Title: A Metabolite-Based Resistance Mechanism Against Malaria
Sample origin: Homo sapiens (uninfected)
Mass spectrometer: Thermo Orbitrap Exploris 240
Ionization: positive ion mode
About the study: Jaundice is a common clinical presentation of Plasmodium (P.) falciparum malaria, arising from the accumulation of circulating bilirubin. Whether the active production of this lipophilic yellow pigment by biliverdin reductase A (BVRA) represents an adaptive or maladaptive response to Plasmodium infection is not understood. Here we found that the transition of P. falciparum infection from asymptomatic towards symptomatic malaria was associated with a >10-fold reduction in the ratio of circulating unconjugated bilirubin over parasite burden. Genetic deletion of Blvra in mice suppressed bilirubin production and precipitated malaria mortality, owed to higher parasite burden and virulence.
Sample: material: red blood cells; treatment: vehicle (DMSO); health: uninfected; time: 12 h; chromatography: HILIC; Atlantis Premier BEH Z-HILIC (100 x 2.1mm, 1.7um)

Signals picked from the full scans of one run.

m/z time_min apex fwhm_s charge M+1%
74.0976 0.04 1.1e5 4 - -
393.3385 0.17 9.8e4 39 1 26
680.4789 0.72 4.3e5 5 1 28
628.1936 0.72 1.8e5 5 1 44
707.4899 0.72 1.1e5 3 - -
721.5054 0.72 1.1e5 5 1 40
776.2307 0.72 5.5e4 4 - -
663.4523 0.73 2.4e5 5 1 44
554.1748 0.73 1.9e5 5 - -
750.4057 0.73 1.0e5 6 1 62
491.3733 0.73 9.1e4 5 2 57
791.5583 0.73 8.9e4 6 2 73
615.4540 0.75 4.5e5 5 2 58
659.4805 0.75 4.5e5 5 2 68
460.2492 0.75 4.1e5 6 - -
637.4672 0.75 3.6e5 5 2 91
623.4514 0.75 3.5e5 4 2 59
703.5063 0.75 3.3e5 5 2 80
681.4953 0.75 3.3e5 5 2 94
645.4645 0.75 3.0e5 5 2 67
571.4280 0.75 3.0e5 5 2 71
593.4411 0.75 3.0e5 5 2 69
601.4385 0.75 2.7e5 5 2 69
725.5196 0.75 2.4e5 5 2 77
557.4122 0.75 2.3e5 6 2 65
378.3573 0.75 2.2e5 5 - -
667.4780 0.75 2.2e5 5 2 57
428.3363 0.75 2.2e5 6 - -
549.4150 0.75 2.2e5 5 2 63
579.4257 0.75 2.1e5 5 2 73
535.3993 0.75 1.9e5 6 2 54
747.5327 0.75 1.8e5 6 2 69
442.3519 0.75 1.8e5 5 1 30
456.3676 0.75 1.7e5 4 - -
689.4909 0.75 1.6e5 5 2 98
527.4017 0.75 1.4e5 5 2 68
711.5036 0.75 1.4e5 6 2 117
470.3831 0.75 1.3e5 4 - -
414.3573 0.75 1.2e5 4 - -
386.3259 0.75 1.1e5 4 - -
484.3986 0.75 9.6e4 4 - -
755.5301 0.75 8.6e4 5 2 71
442.3884 0.75 7.5e4 5 - -
502.3473 0.75 6.6e4 6 2 62
533.7171 0.75 6.5e4 5 3 105
378.2116 0.75 6.5e4 6 - -
486.3785 0.75 6.2e4 5 - -
644.4931 0.75 6.1e4 4 - -
267.1716 0.75 5.8e4 4 - -
563.0676 0.75 5.7e4 6 3 67
394.3522 0.77 3.9e5 6 1 21
336.3104 0.77 3.8e5 5 1 22
424.3627 0.77 3.4e5 6 1 20
438.3782 0.77 3.3e5 7 1 27
171.1489 0.77 3.2e5 102 - -
380.3366 0.77 2.7e5 6 1 17
333.2995 0.77 2.6e5 6 1 23
400.3051 0.77 2.1e5 6 - -
468.3885 0.77 2.1e5 6 - -
513.3863 0.77 2.1e5 6 2 39
414.3206 0.77 1.9e5 6 - -
386.2896 0.77 1.9e5 6 - -
433.1991 0.77 1.7e5 6 - -
499.2601 0.77 1.7e5 6 - -
485.2445 0.77 1.6e5 5 - -
769.5456 0.77 1.6e5 5 2 79
319.2837 0.77 1.5e5 5 - -
512.4147 0.77 1.4e5 14 - -
600.4670 0.77 1.2e5 5 - -
556.4407 0.77 1.2e5 6 - -
358.2947 0.77 1.1e5 6 - -
291.2525 0.77 8.7e4 6 - -
733.5170 0.77 8.6e4 6 2 97
524.3600 0.77 8.6e4 4 - -
442.3157 0.77 8.5e4 5 - -
341.2680 0.77 8.2e4 4 - -
428.2999 0.77 8.0e4 6 - -
444.3314 0.77 7.7e4 6 - -
322.2947 0.77 7.5e4 5 - -
305.2680 0.77 7.3e4 6 - -
420.3313 0.77 7.1e4 12 - -
463.3422 0.77 7.0e4 5 - -
296.2579 0.77 6.6e4 7 - -
456.3310 0.77 6.6e4 3 - -
548.3919 0.77 6.4e4 5 - -
472.3624 0.77 6.3e4 6 - -
480.3339 0.77 6.3e4 6 - -
470.3476 0.77 6.2e4 6 - -
352.3053 0.77 6.0e4 10 - -
416.3364 0.77 5.6e4 4 - -
280.2630 0.77 5.5e4 5 - -
813.5717 0.77 5.4e4 4 2 67
498.2645 0.77 5.3e4 5 - -
536.3890 0.77 5.2e4 5 - -
377.3256 0.77 5.2e4 5 - -
846.4407 0.78 4.9e5 5 1 51
119.0833 0.78 4.3e5 6 - -
457.2375 0.78 3.8e5 5 - -
441.2071 0.78 3.5e5 6 1 27
119.0852 0.78 2.7e5 6 - -
558.4200 0.78 2.4e5 6 - -
308.2791 0.78 2.3e5 5 - -
502.2792 0.78 2.2e5 5 1 45
171.1377 0.78 2.1e5 6 - -
514.3151 0.78 2.0e5 5 - -
372.2739 0.78 1.9e5 6 - -
295.1171 0.78 1.8e5 6 - -
135.0778 0.78 1.8e5 6 - -
135.0801 0.78 1.5e5 6 - -
301.1542 0.78 1.2e5 6 - -
544.3623 0.78 1.1e5 6 - -
108.0602 0.78 1.0e5 4 - -
344.2789 0.78 9.2e4 5 - -
661.1552 0.78 9.2e4 4 - -
330.2634 0.78 7.8e4 9 - -
430.3156 0.78 7.5e4 6 - -
222.1485 0.78 7.4e4 5 - -
484.2484 0.78 6.8e4 4 - -
463.1890 0.78 6.4e4 4 - -
388.3052 0.78 5.1e4 5 - -
453.3969 0.78 4.7e4 8 - -
500.3784 0.80 4.2e5 6 1 29
254.1020 0.80 4.2e5 6 - -
294.2271 0.80 4.1e5 6 1 17
293.1955 0.80 2.7e5 4 - -
446.2529 0.80 2.6e5 6 - -
397.2002 0.80 2.5e5 6 1 25
208.0965 0.80 2.3e5 4 - -
178.0860 0.80 2.2e5 5 - -
277.2006 0.80 2.2e5 6 - -
310.2219 0.80 2.0e5 4 - -
479.1626 0.80 1.9e5 5 - -
331.1283 0.80 1.7e5 7 - -
322.2583 0.80 1.6e5 6 - -
359.1595 0.80 1.5e5 6 - -
476.2439 0.80 1.2e5 6 - -
299.1385 0.80 1.1e5 6 - -
382.2791 0.80 1.1e5 6 - -
338.2531 0.80 9.8e4 7 - -
435.2119 0.80 9.7e4 6 - -
115.0680 0.80 9.4e4 6 - -
361.1753 0.80 9.4e4 6 - -
440.2109 0.80 9.3e4 5 - -
368.2636 0.80 8.9e4 9 - -
356.2791 0.80 7.5e4 10 - -
328.2113 0.80 7.3e4 6 - -
426.3055 0.80 7.0e4 6 - -
313.2005 0.80 6.8e4 4 - -
483.4073 0.80 6.4e4 9 - -
374.2896 0.80 6.0e4 8 - -
440.3209 0.80 5.0e4 5 - -
387.1796 0.81 3.8e5 5 1 23
625.1775 0.81 3.5e5 7 1 35
255.1125 0.81 3.0e5 7 - -
344.2426 0.81 2.6e5 6 - -
392.2175 0.81 2.5e5 5 - -
358.2584 0.81 2.1e5 6 - -
271.1074 0.81 2.1e5 4 - -
210.1122 0.81 2.0e5 4 - -
629.1726 0.81 1.4e5 6 - -
198.1121 0.81 1.3e5 6 - -
227.1275 0.81 9.2e4 6 - -
386.2531 0.81 8.6e4 6 - -
414.2843 0.81 8.3e4 6 - -
673.2857 0.81 7.6e4 5 - -
430.2794 0.81 7.4e4 5 - -
360.2738 0.81 7.0e4 6 - -
416.2999 0.81 6.6e4 6 - -
286.2009 0.81 6.5e4 5 - -
421.1964 0.81 6.2e4 4 - -
255.1588 0.81 6.0e4 6 - -
342.2268 0.81 5.2e4 5 - -
267.1588 0.81 5.0e4 6 - -
327.2161 0.81 5.0e4 5 - -
432.2948 0.81 4.9e4 6 - -
375.1544 0.83 4.7e5 8 1 22
228.1955 0.83 3.7e5 11 - -
82.0649 0.83 2.4e5 6 - -
330.2270 0.83 2.3e5 5 - -
480.2124 0.83 2.2e5 6 - -
367.2683 0.83 1.6e5 4 - -
214.1798 0.83 1.6e5 9 - -
369.1415 0.83 1.3e5 5 - -
542.2489 0.83 1.3e5 6 - -
389.1701 0.83 1.1e5 8 - -
388.2688 0.83 9.8e4 7 - -
641.2598 0.83 9.0e4 4 - -
374.2530 0.83 8.9e4 7 - -
324.2377 0.83 8.8e4 6 - -
402.2843 0.83 8.4e4 6 - -
626.1664 0.83 6.3e4 6 - -
374.2167 0.83 5.8e4 6 - -
302.2322 0.83 5.3e4 4 - -
402.2480 0.83 5.0e4 7 - -
194.0808 0.84 4.6e5 6 1 10
152.0703 0.84 4.4e5 5 - -
326.2531 0.84 4.0e5 5 - -
272.1125 0.84 3.8e5 6 - -
249.1693 0.84 3.1e5 4 - -
182.1536 0.84 2.9e5 4 - -
